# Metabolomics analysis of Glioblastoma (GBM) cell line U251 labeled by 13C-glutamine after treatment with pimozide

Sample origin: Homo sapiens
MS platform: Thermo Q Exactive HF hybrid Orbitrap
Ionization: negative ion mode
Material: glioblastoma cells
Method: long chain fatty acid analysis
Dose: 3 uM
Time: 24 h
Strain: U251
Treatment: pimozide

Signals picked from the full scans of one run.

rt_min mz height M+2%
5.53 523.224 2.4e6 -
5.59 476.216 3.0e7 5
5.68 298.943 1.5e6 -
5.80 311.150 7.3e5 -
5.80 343.261 3.3e6 -
5.80 329.245 5.1e6 -
5.80 241.145 2.0e6 -
5.81 344.263 6.8e5 -
5.96 397.217 6.9e5 -
5.97 427.228 1.0e6 -
5.99 253.145 1.1e6 -
6.16 239.060 1.4e7 -
6.16 223.029 3.6e6 -
6.16 240.060 2.4e6 -
6.16 241.056 1.3e6 4
6.16 224.028 6.2e5 -
6.26 303.145 2.1e6 2
6.29 253.145 1.3e7 -
6.29 209.155 3.1e6 -
6.29 507.296 6.3e5 -
6.50 429.081 9.4e5 -
6.50 185.082 6.1e5 -
6.51 303.145 1.5e6 -
6.55 243.160 2.3e6 2
6.71 348.276 2.5e6 -
6.71 334.260 2.4e6 -
6.75 337.054 2.7e6 4
6.81 309.171 1.7e6 -
6.85 429.081 1.8e6 7
6.87 447.091 1.0e7 7
6.88 461.071 6.9e5 -
6.90 401.303 8.3e5 4
6.90 387.287 7.8e5 -
6.93 270.208 8.0e5 -
6.94 207.140 1.1e7 1
7.16 421.143 6.2e5 -
7.16 428.172 1.1e6 -
7.17 445.188 2.0e7 5
7.17 431.172 1.7e7 5
7.17 273.092 7.0e5 -
7.41 293.176 1.0e7 -
7.42 215.166 7.3e5 -
7.45 283.111 1.6e6 -
7.46 411.232 9.9e5 -
7.46 426.968 3.2e6 5
7.51 499.350 7.5e5 6
7.53 420.251 1.9e7 4
7.53 434.267 1.6e7 4
7.53 374.245 1.2e7 3
7.54 437.241 1.4e6 -
7.54 410.222 7.7e5 -
7.54 211.134 6.5e6 1
7.54 492.181 1.2e6 10
7.54 417.251 7.2e5 -
7.65 527.357 6.6e5 8
7.72 269.122 6.0e5 7
7.72 239.129 4.1e6 1
7.77 412.319 2.6e6 -
7.77 447.135 3.1e6 4
7.88 253.145 6.8e5 -
7.88 309.171 1.3e6 2
7.88 195.140 9.8e5 -
7.98 427.123 9.8e5 6
8.02 395.245 2.0e6 4
8.07 492.211 1.0e6 6
8.07 506.190 7.9e5 -
8.08 402.007 6.0e6 5
8.08 416.023 5.1e6 5
8.09 243.160 1.3e6 2
8.13 281.176 7.8e5 -
8.14 275.089 1.6e6 -
8.15 541.242 1.5e6 7
8.22 194.083 1.5e6 -
8.35 215.166 7.1e5 4
8.41 627.374 6.0e5 8
8.42 396.251 9.0e5 4
8.43 293.176 3.0e6 2
8.44 353.198 6.0e5 -
8.50 273.092 1.6e6 2
8.52 332.245 9.9e5 -
8.52 346.261 1.1e6 3
8.56 255.197 8.8e5 -
8.59 586.347 9.0e5 7
8.62 229.181 7.3e5 -
8.66 431.185 8.5e6 4
8.66 445.200 6.1e6 4
8.66 448.175 9.6e5 -
8.66 456.203 6.3e5 -
8.67 473.219 1.0e7 6
8.67 459.203 8.9e6 5
8.67 421.156 8.6e5 34
8.71 253.181 1.1e6 -
8.81 468.237 1.0e6 5
8.83 512.300 4.1e6 7
8.83 526.315 3.2e6 7
8.92 540.295 2.2e6 6
8.95 615.317 7.6e5 8
9.07 536.299 8.1e5 -
9.07 536.237 1.1e6 5
9.07 550.315 6.2e5 7
